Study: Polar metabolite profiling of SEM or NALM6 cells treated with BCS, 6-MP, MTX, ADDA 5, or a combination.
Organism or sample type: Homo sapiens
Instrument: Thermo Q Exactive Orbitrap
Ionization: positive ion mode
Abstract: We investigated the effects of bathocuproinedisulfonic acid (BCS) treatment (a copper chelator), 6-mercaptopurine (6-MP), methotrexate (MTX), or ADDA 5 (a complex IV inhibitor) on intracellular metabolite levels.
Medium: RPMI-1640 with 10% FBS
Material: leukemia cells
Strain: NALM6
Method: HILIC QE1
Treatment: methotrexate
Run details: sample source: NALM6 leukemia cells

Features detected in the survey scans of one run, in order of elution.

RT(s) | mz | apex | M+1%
477 | 164.066 | 1.0e5 | -
477 | 205.129 | 9.6e4 | -
477 | 182.092 | 8.5e4 | -
478 | 110.027 | 6.5e5 | -
478 | 169.985 | 2.7e5 | -
478 | 183.040 | 2.5e5 | -
478 | 789.129 | 2.3e5 | -
478 | 147.091 | 2.0e5 | -
478 | 151.047 | 1.9e5 | -
478 | 191.040 | 1.6e5 | -
478 | 307.113 | 1.4e5 | -
478 | 461.206 | 1.4e5 | -
480 | 130.043 | 2.4e5 | -
480 | 314.134 | 1.8e5 | -
480 | 560.077 | 1.2e5 | -
481 | 85.076 | 4.2e5 | -
481 | 133.060 | 2.8e5 | -
481 | 119.081 | 2.0e5 | -
483 | 130.044 | 7.9e5 | -
483 | 127.021 | 1.4e5 | -
485 | 251.036 | 9.0e5 | -
485 | 148.003 | 8.1e5 | -
485 | 167.048 | 5.0e5 | -
485 | 147.067 | 3.9e5 | -
485 | 108.011 | 2.5e5 | -
485 | 398.032 | 2.3e5 | -
485 | 143.056 | 2.2e5 | -
485 | 106.086 | 2.0e5 | -
485 | 221.003 | 1.9e5 | -
485 | 523.047 | 1.9e5 | -
485 | 143.048 | 1.6e5 | -
485 | 128.070 | 1.6e5 | -
485 | 486.071 | 1.6e5 | -
485 | 130.040 | 1.5e5 | -
485 | 173.092 | 1.4e5 | -
485 | 412.098 | 1.4e5 | -
485 | 130.060 | 1.2e5 | -
485 | 200.183 | 1.2e5 | -
485 | 124.074 | 1.0e5 | -
485 | 124.051 | 9.3e4 | -
486 | 219.061 | 6.3e5 | -
486 | 201.050 | 4.6e5 | -
486 | 154.061 | 1.3e5 | -
486 | 233.113 | 1.3e5 | -
486 | 375.103 | 1.3e5 | -
486 | 152.070 | 1.2e5 | -
488 | 147.083 | 1.0e6 | -
488 | 130.055 | 6.4e5 | -
488 | 147.084 | 6.2e5 | -
488 | 131.047 | 4.0e5 | -
488 | 243.097 | 3.4e5 | -
488 | 130.057 | 2.9e5 | -
488 | 233.084 | 2.7e5 | -
488 | 129.065 | 2.6e5 | -
488 | 473.119 | 1.8e5 | -
488 | 335.108 | 1.5e5 | -
488 | 281.061 | 1.2e5 | -
488 | 292.065 | 1.1e5 | -
489 | 351.055 | 1.1e6 | -
489 | 463.118 | 2.7e5 | -
489 | 335.081 | 1.8e5 | -
489 | 404.129 | 1.7e5 | -
489 | 456.058 | 1.6e5 | -
489 | 130.009 | 1.5e5 | -
489 | 150.127 | 1.4e5 | -
489 | 350.119 | 1.4e5 | -
489 | 351.103 | 1.4e5 | -
489 | 370.097 | 1.3e5 | -
489 | 145.060 | 1.2e5 | -
489 | 390.113 | 1.1e5 | -
489 | 406.097 | 1.1e5 | -
489 | 374.071 | 9.8e4 | -
489 | 331.113 | 9.6e4 | -
489 | 135.055 | 9.2e4 | -
489 | 139.119 | 8.6e4 | -
491 | 251.095 | 1.6e5 | -
491 | 135.101 | 1.4e5 | -
491 | 446.104 | 1.2e5 | -
493 | 147.071 | 9.9e5 | -
493 | 194.066 | 6.2e5 | -
493 | 144.982 | 5.6e5 | -
493 | 123.079 | 3.6e5 | -
493 | 340.087 | 2.4e5 | -
493 | 181.990 | 2.0e5 | -
493 | 294.115 | 1.6e5 | -
493 | 289.102 | 1.6e5 | -
493 | 100.039 | 1.5e5 | -
493 | 317.097 | 1.2e5 | -
493 | 245.112 | 1.0e5 | -
494 | 141.018 | 7.3e5 | -
494 | 344.072 | 5.1e5 | -
494 | 384.076 | 2.4e5 | -
494 | 389.011 | 2.0e5 | -
494 | 349.087 | 1.7e5 | -
494 | 377.029 | 1.6e5 | -
496 | 351.043 | 9.8e5 | -
496 | 192.050 | 9.8e5 | -
496 | 361.182 | 9.8e5 | -
496 | 234.060 | 8.6e5 | -
496 | 336.090 | 8.5e5 | -
496 | 220.081 | 8.4e5 | -
496 | 378.083 | 7.5e5 | -
496 | 373.037 | 7.3e5 | -
496 | 276.071 | 6.9e5 | -
496 | 259.092 | 5.7e5 | -
496 | 174.039 | 5.6e5 | -
496 | 248.076 | 5.4e5 | -
496 | 339.103 | 5.3e5 | -
496 | 381.113 | 5.3e5 | -
496 | 363.114 | 5.2e5 | -
496 | 364.123 | 4.9e5 | -
496 | 382.042 | 4.8e5 | -
496 | 230.065 | 4.7e5 | -
496 | 272.087 | 4.6e5 | -
496 | 265.102 | 4.4e5 | -
496 | 266.086 | 4.0e5 | -
496 | 236.076 | 4.0e5 | -
496 | 190.071 | 3.9e5 | -
496 | 264.071 | 3.3e5 | -
496 | 365.105 | 3.2e5 | -
496 | 537.040 | 3.2e5 | -
496 | 267.060 | 3.1e5 | -
496 | 129.018 | 3.1e5 | -
496 | 324.092 | 2.9e5 | -
496 | 311.050 | 2.9e5 | -
496 | 626.978 | 2.9e5 | -
496 | 210.060 | 2.9e5 | -
496 | 216.050 | 2.8e5 | -
496 | 318.080 | 2.8e5 | -
496 | 394.078 | 2.7e5 | -
496 | 323.108 | 2.7e5 | -
496 | 258.060 | 2.5e5 | -
496 | 296.051 | 2.5e5 | -
496 | 375.040 | 2.4e5 | -
496 | 243.061 | 2.4e5 | -
496 | 391.097 | 2.4e5 | -
496 | 394.145 | 2.3e5 | -
496 | 232.042 | 2.2e5 | -
496 | 361.124 | 2.1e5 | -
496 | 160.060 | 2.1e5 | -
496 | 200.055 | 2.0e5 | -
496 | 362.107 | 1.9e5 | -
496 | 332.097 | 1.9e5 | -
496 | 113.023 | 1.9e5 | -
496 | 352.058 | 1.9e5 | -
496 | 224.076 | 1.9e5 | -
496 | 199.071 | 1.9e5 | -
496 | 208.081 | 1.8e5 | -
496 | 386.092 | 1.8e5 | -
496 | 246.060 | 1.8e5 | -
496 | 399.012 | 1.8e5 | -
496 | 337.030 | 1.8e5 | -
496 | 447.105 | 1.7e5 | -
496 | 199.021 | 1.7e5 | -
496 | 431.092 | 1.6e5 | -
496 | 517.128 | 1.6e5 | -
496 | 359.108 | 1.6e5 | -
496 | 377.087 | 1.6e5 | -
496 | 205.081 | 1.5e5 | -
496 | 288.070 | 1.5e5 | -
496 | 261.071 | 1.5e5 | -
496 | 312.092 | 1.5e5 | -
496 | 416.066 | 1.5e5 | -
496 | 312.082 | 1.4e5 | -
496 | 423.124 | 1.4e5 | -
496 | 360.092 | 1.3e5 | -
496 | 363.102 | 1.3e5 | -
496 | 345.092 | 1.3e5 | -
496 | 332.060 | 1.2e5 | -
496 | 419.112 | 1.1e5 | -
496 | 424.107 | 1.1e5 | -
496 | 103.086 | 1.1e5 | -
496 | 274.091 | 1.1e5 | -
496 | 294.101 | 1.1e5 | -
496 | 350.108 | 1.0e5 | -
496 | 353.071 | 9.7e4 | -
496 | 448.119 | 9.4e4 | -
497 | 291.082 | 8.6e5 | -
497 | 215.066 | 8.4e5 | -
497 | 257.076 | 6.2e5 | -
497 | 360.060 | 5.6e5 | -
497 | 124.080 | 5.5e5 | -
497 | 227.066 | 5.2e5 | -
497 | 303.082 | 5.2e5 | -
497 | 277.102 | 4.1e5 | -
497 | 88.039 | 4.0e5 | -
497 | 95.013 | 3.5e5 | -
497 | 361.085 | 3.4e5 | -
497 | 238.092 | 3.3e5 | -
497 | 221.076 | 3.2e5 | -
497 | 188.055 | 3.0e5 | -
497 | 316.064 | 3.0e5 | -
497 | 334.124 | 3.0e5 | -
497 | 493.110 | 2.8e5 | -
497 | 261.107 | 2.6e5 | -
497 | 405.113 | 2.6e5 | -
497 | 164.055 | 2.6e5 | -
497 | 74.023 | 2.5e5 | -
497 | 146.980 | 2.5e5 | -
497 | 421.107 | 2.3e5 | -
497 | 396.113 | 2.2e5 | -
497 | 387.103 | 2.1e5 | -
497 | 176.055 | 2.1e5 | -
497 | 235.092 | 2.1e5 | -
497 | 386.118 | 2.0e5 | -
497 | 483.108 | 1.9e5 | -
497 | 209.055 | 1.9e5 | -
497 | 344.058 | 1.9e5 | -
497 | 308.097 | 1.8e5 | -
497 | 334.075 | 1.8e5 | -
497 | 376.087 | 1.7e5 | -
497 | 366.102 | 1.7e5 | -
497 | 346.112 | 1.6e5 | -
497 | 179.027 | 1.6e5 | -
497 | 320.108 | 1.5e5 | -
497 | 344.097 | 1.5e5 | -
497 | 380.118 | 1.4e5 | -
497 | 378.102 | 1.3e5 | -
497 | 348.092 | 1.3e5 | -
497 | 262.103 | 1.3e5 | -
497 | 366.066 | 1.3e5 | -
497 | 159.028 | 1.3e5 | -
497 | 264.084 | 1.2e5 | -
497 | 289.055 | 1.2e5 | -
497 | 322.112 | 1.1e5 | -
497 | 299.072 | 1.1e5 | -
497 | 251.087 | 9.2e4 | -
497 | 182.044 | 9.2e4 | -
497 | 360.149 | 9.1e4 | -
499 | 197.055 | 4.2e5 | -
499 | 393.102 | 3.2e5 | -
499 | 352.087 | 1.7e5 | -
499 | 255.059 | 1.7e5 | -
499 | 134.057 | 1.7e5 | -
499 | 252.071 | 1.7e5 | -
499 | 151.050 | 1.4e5 | -
499 | 147.055 | 1.2e5 | -
499 | 159.076 | 1.2e5 | -
499 | 244.081 | 1.1e5 | -
499 | 345.042 | 1.1e5 | -
499 | 331.076 | 1.1e5 | -
501 | 294.081 | 9.6e5 | -
501 | 206.065 | 6.1e5 | -
501 | 249.071 | 2.8e5 | -
501 | 318.092 | 1.5e5 | -
502 | 104.070 | 7.5e5 | -
502 | 178.071 | 4.7e5 | -
502 | 274.103 | 4.1e5 | -
502 | 231.061 | 4.1e5 | -
502 | 115.050 | 2.4e5 | -
502 | 285.069 | 2.2e5 | -
502 | 508.109 | 1.9e5 | -
502 | 87.044 | 1.9e5 | -
502 | 376.134 | 9.6e4 | -
504 | 290.098 | 6.1e5 | -
504 | 445.977 | 1.9e5 | -
505 | 498.108 | 3.3e5 | -
505 | 246.108 | 1.9e5 | -
507 | 148.051 | 6.6e5 | -
507 | 131.034 | 6.3e5 | -
507 | 203.113 | 2.1e5 | -
507 | 124.071 | 1.6e5 | -
507 | 136.021 | 1.5e5 | -
507 | 126.087 | 1.2e5 | -
509 | 148.107 | 3.3e5 | -
509 | 232.092 | 1.9e5 | -
509 | 365.118 | 1.5e5 | -
510 | 149.057 | 1.0e6 | -
510 | 184.061 | 5.8e5 | -
510 | 389.120 | 5.6e5 | -
510 | 222.028 | 5.3e5 | -
510 | 124.050 | 4.8e5 | -
510 | 184.086 | 4.5e5 | -
510 | 85.028 | 3.3e5 | -
510 | 124.124 | 3.0e5 | -
510 | 181.060 | 2.9e5 | -
510 | 242.126 | 2.6e5 | -
510 | 86.096 | 2.1e5 | -
510 | 184.102 | 1.7e5 | -
510 | 91.724 | 1.5e5 | -
510 | 192.024 | 1.4e5 | -
512 | 185.070 | 9.9e5 | -
512 | 124.093 | 6.8e5 | -
512 | 136.064 | 5.7e5 | -
512 | 302.098 | 5.2e5 | -
512 | 180.050 | 2.8e5 | -
512 | 351.032 | 2.0e5 | -
512 | 150.076 | 2.0e5 | -
512 | 80.049 | 1.9e5 | -
512 | 100.039 | 1.7e5 | -
512 | 124.099 | 1.5e5 | -
512 | 136.112 | 1.4e5 | -
512 | 602.026 | 1.4e5 | -
512 | 156.042 | 1.4e5 | -
513 | 184.084 | 9.5e5 | -
513 | 184.059 | 5.2e5 | -
513 | 184.056 | 4.4e5 | -
513 | 102.091 | 4.3e5 | -
513 | 98.984 | 3.7e5 | -
513 | 143.056 | 3.0e5 | -
513 | 166.026 | 2.4e5 | -
513 | 140.010 | 1.9e5 | -
513 | 384.114 | 1.9e5 | -
513 | 89.071 | 1.3e5 | -
515 | 118.061 | 7.8e5 | -
515 | 120.102 | 5.5e5 | -
515 | 399.129 | 3.1e5 | -
515 | 604.058 | 2.5e5 | -
515 | 427.105 | 2.0e5 | -
515 | 203.061 | 1.7e5 | -
515 | 214.090 | 1.4e5 | -
515 | 185.239 | 1.2e5 | -
515 | 182.918 | 1.1e5 | -
515 | 234.148 | 1.1e5 | -
517 | 110.057 | 4.6e5 | -
517 | 198.052 | 3.1e5 | -
517 | 238.044 | 2.8e5 | -
517 | 154.061 | 1.2e5 | -
517 | 244.081 | 1.0e5 | -
518 | 184.138 | 3.7e5 | -
518 | 200.183 | 1.3e5 | -
520 | 350.071 | 6.3e5 | -
520 | 115.039 | 1.1e5 | -
522 | 660.146 | 3.4e5 | -
522 | 710.115 | 2.2e5 | -
522 | 363.114 | 1.4e5 | -
522 | 334.076 | 1.3e5 | -
522 | 100.082 | 1.3e5 | -
523 | 155.045 | 3.2e5 | -
523 | 205.191 | 1.5e5 | -
523 | 97.039 | 1.2e5 | -
523 | 337.017 | 8.8e4 | -
525 | 264.090 | 4.6e5 | -
525 | 149.082 | 4.2e5 | -
525 | 96.044 | 3.0e5 | -
525 | 285.069 | 1.8e5 | -
525 | 174.127 | 1.5e5 | -
525 | 584.144 | 1.4e5 | -
525 | 213.160 | 9.3e4 | -
526 | 689.137 | 3.2e5 | 53
526 | 345.105 | 3.1e5 | -
526 | 237.108 | 3.0e5 | -
526 | 181.090 | 2.3e5 | -
526 | 461.065 | 2.1e5 | -
526 | 181.014 | 1.7e5 | -
526 | 455.072 | 1.5e5 | -
526 | 196.006 | 1.4e5 | -
526 | 272.017 | 1.3e5 | -
526 | 157.133 | 9.6e4 | -
526 | 146.980 | 7.5e4 | -
528 | 72.068 | 6.6e5 | -
528 | 139.055 | 4.9e5 | -
528 | 228.027 | 2.9e5 | -
528 | 230.990 | 2.3e5 | -
528 | 132.076 | 2.2e5 | -
528 | 376.026 | 1.9e5 | -
528 | 323.001 | 1.4e5 | -
528 | 103.086 | 1.3e5 | -
528 | 118.065 | 9.8e4 | -
530 | 116.034 | 4.9e5 | -
530 | 437.092 | 3.3e5 | -
530 | 139.988 | 3.0e5 | -
530 | 164.067 | 1.8e5 | -
530 | 370.167 | 1.6e5 | -
530 | 227.066 | 1.4e5 | -
530 | 311.050 | 1.3e5 | -
530 | 401.139 | 1.3e5 | -
530 | 410.373 | 1.2e5 | -
530 | 141.983 | 1.1e5 | -
531 | 198.076 | 1.1e6 | -
531 | 308.090 | 9.9e5 | -
531 | 431.074 | 9.8e5 | 19
531 | 499.062 | 9.7e5 | -
531 | 298.096 | 7.7e5 | -
531 | 981.141 | 4.8e5 | 43
531 | 518.256 | 4.7e5 | 29
531 | 379.059 | 4.7e5 | -
531 | 279.082 | 4.4e5 | -
531 | 261.071 | 4.4e5 | -
531 | 560.078 | 4.0e5 | -
531 | 154.049 | 3.9e5 | -
531 | 953.153 | 3.9e5 | 47
531 | 530.054 | 3.4e5 | -
531 | 309.079 | 3.3e5 | -
531 | 74.023 | 3.1e5 | -
531 | 463.118 | 3.1e5 | -
531 | 435.219 | 3.0e5 | -
531 | 193.060 | 2.9e5 | -
531 | 441.059 | 2.9e5 | -
531 | 454.118 | 2.8e5 | -
531 | 543.024 | 2.7e5 | -
531 | 475.094 | 2.7e5 | -
531 | 310.111 | 2.5e5 | -
531 | 152.034 | 2.2e5 | -
531 | 308.108 | 2.1e5 | -
531 | 187.001 | 1.8e5 | -
531 | 124.039 | 1.5e5 | -
531 | 118.050 | 1.4e5 | -
531 | 412.389 | 1.3e5 | -
531 | 202.180 | 1.1e5 | -
